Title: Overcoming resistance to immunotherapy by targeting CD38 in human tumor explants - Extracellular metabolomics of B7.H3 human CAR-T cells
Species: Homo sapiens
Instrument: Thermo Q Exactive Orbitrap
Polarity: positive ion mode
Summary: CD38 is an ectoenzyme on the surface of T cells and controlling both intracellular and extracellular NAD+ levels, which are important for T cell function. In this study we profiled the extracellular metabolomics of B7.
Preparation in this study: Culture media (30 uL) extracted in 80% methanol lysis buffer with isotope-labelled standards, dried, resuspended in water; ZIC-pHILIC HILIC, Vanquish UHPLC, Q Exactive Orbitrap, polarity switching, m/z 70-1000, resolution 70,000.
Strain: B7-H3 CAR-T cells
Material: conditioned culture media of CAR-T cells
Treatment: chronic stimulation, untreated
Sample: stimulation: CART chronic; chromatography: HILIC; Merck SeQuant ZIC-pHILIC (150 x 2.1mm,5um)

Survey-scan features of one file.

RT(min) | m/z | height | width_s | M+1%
7.48 | 70.065 | 2.3e7 | 8 | -
7.52 | 137.079 | 3.3e6 | 3 | -
7.54 | 122.081 | 1.7e7 | 5 | 5
7.56 | 247.092 | 1.1e7 | 13 | 12
7.56 | 189.124 | 5.7e6 | 13 | 12
7.57 | 83.060 | 2.9e6 | 25 | -
7.59 | 122.081 | 2.0e7 | 7 | 4
7.59 | 245.066 | 4.5e6 | 18 | 14
7.61 | 182.081 | 4.0e8 | 13 | 10
7.61 | 136.076 | 1.1e8 | 14 | 9
7.61 | 165.055 | 9.8e7 | 13 | 10
7.61 | 123.044 | 4.4e7 | 7 | 8
7.61 | 119.049 | 2.4e7 | 13 | 9
7.61 | 147.044 | 2.3e7 | 13 | 10
7.61 | 575.130 | 1.9e7 | 20 | 29
7.61 | 145.100 | 7.8e6 | 13 | -
7.61 | 118.065 | 6.3e6 | 7 | 10
7.61 | 121.065 | 3.4e6 | 7 | 10
7.63 | 170.093 | 8.8e7 | 16 | 7
7.63 | 192.109 | 3.4e7 | 13 | -
7.63 | 229.155 | 9.5e6 | 15 | 14
7.63 | 174.085 | 7.3e6 | 13 | -
7.67 | 263.076 | 1.3e7 | 21 | 10
7.71 | 326.123 | 8.0e6 | 24 | -
7.71 | 104.071 | 4.1e6 | 14 | -
7.71 | 128.071 | 3.7e6 | 15 | -
7.73 | 146.081 | 2.6e7 | 12 | 6
7.79 | 119.049 | 5.6e6 | 7 | -
7.82 | 344.134 | 3.3e7 | 24 | 16
7.82 | 83.060 | 2.9e6 | 36 | -
7.84 | 162.113 | 3.3e8 | 13 | 8
7.84 | 147.044 | 4.2e6 | 7 | -
7.86 | 104.071 | 5.3e6 | 9 | -
7.88 | 160.133 | 6.4e6 | 13 | -
7.90 | 146.118 | 2.1e7 | 14 | 8
7.90 | 114.091 | 3.0e6 | 20 | -
7.92 | 134.081 | 3.1e6 | 14 | 7
7.94 | 144.102 | 1.5e7 | 14 | 7
7.98 | 116.071 | 1.8e7 | 17 | -
7.98 | 234.077 | 5.9e6 | 23 | 7
7.98 | 276.144 | 2.9e6 | 12 | 12
8.00 | 203.053 | 1.4e7 | 13 | 7
8.00 | 171.113 | 6.8e6 | 40 | 12
8.02 | 391.102 | 3.2e7 | 12 | 13
8.02 | 390.106 | 7.9e6 | 13 | -
8.02 | 407.076 | 7.2e6 | 12 | 14
8.04 | 175.108 | 1.4e8 | 15 | 8
8.04 | 386.147 | 1.2e7 | 13 | 13
8.04 | 180.087 | 5.5e6 | 15 | 5
8.04 | 279.101 | 4.8e6 | 9 | 14
8.04 | 197.090 | 3.2e6 | 14 | 5
8.04 | 147.022 | 3.2e6 | 17 | -
8.04 | 112.076 | 2.9e6 | 14 | 7
8.04 | 385.150 | 2.9e6 | 13 | -
8.13 | 104.071 | 1.7e7 | 17 | 4
8.13 | 148.097 | 1.4e7 | 15 | 6
8.13 | 306.058 | 1.4e7 | 10 | 9
8.13 | 130.086 | 3.6e6 | 9 | -
8.21 | 328.106 | 1.2e7 | 12 | 11
8.21 | 249.108 | 5.9e6 | 9 | 12
8.21 | 171.113 | 5.4e6 | 29 | -
8.21 | 256.082 | 4.7e6 | 16 | 14
8.21 | 311.037 | 4.5e6 | 17 | 9
8.23 | 202.082 | 9.0e6 | 14 | 8
8.27 | 74.097 | 4.0e6 | 9 | 6
8.29 | 166.053 | 1.9e8 | 13 | 6
8.29 | 149.027 | 2.0e7 | 13 | 6
8.29 | 274.092 | 1.6e7 | 13 | 12
8.31 | 188.035 | 9.9e6 | 10 | 7
8.32 | 314.085 | 1.1e7 | 16 | 13
8.32 | 172.067 | 3.7e6 | 13 | -
8.34 | 247.129 | 7.0e6 | 12 | 11
8.34 | 74.097 | 3.2e6 | 8 | -
8.38 | 229.130 | 1.3e7 | 10 | 10
8.40 | 309.042 | 4.0e6 | 12 | 7
8.40 | 304.087 | 2.9e6 | 12 | 6
8.42 | 205.068 | 2.7e7 | 17 | 7
8.42 | 168.077 | 1.3e7 | 10 | 9
8.42 | 203.066 | 4.7e6 | 12 | 7
8.44 | 214.071 | 1.2e7 | 9 | 11
8.44 | 114.091 | 2.9e6 | 16 | -
8.46 | 176.092 | 2.3e7 | 18 | -
8.46 | 90.055 | 4.7e6 | 9 | 4
8.48 | 174.088 | 4.3e7 | 13 | 6
8.48 | 259.092 | 7.1e6 | 9 | 11
8.48 | 132.066 | 5.8e6 | 7 | 5
8.48 | 178.071 | 2.8e6 | 14 | 8
8.52 | 104.071 | 7.0e6 | 15 | -
8.54 | 194.103 | 7.1e7 | 20 | 7
8.54 | 244.082 | 3.0e7 | 9 | 11
8.54 | 247.140 | 2.9e7 | 12 | 9
8.54 | 229.118 | 1.4e7 | 55 | 11
8.54 | 148.097 | 9.1e6 | 9 | 6
8.54 | 114.091 | 3.5e6 | 8 | 10
8.54 | 134.081 | 2.9e6 | 9 | 8
8.56 | 212.095 | 8.2e7 | 12 | 7
8.56 | 116.071 | 4.0e7 | 5 | 5
8.56 | 176.092 | 3.6e7 | 8 | 8
8.56 | 132.102 | 2.6e7 | 54 | 6
8.56 | 150.058 | 5.3e6 | 5 | -
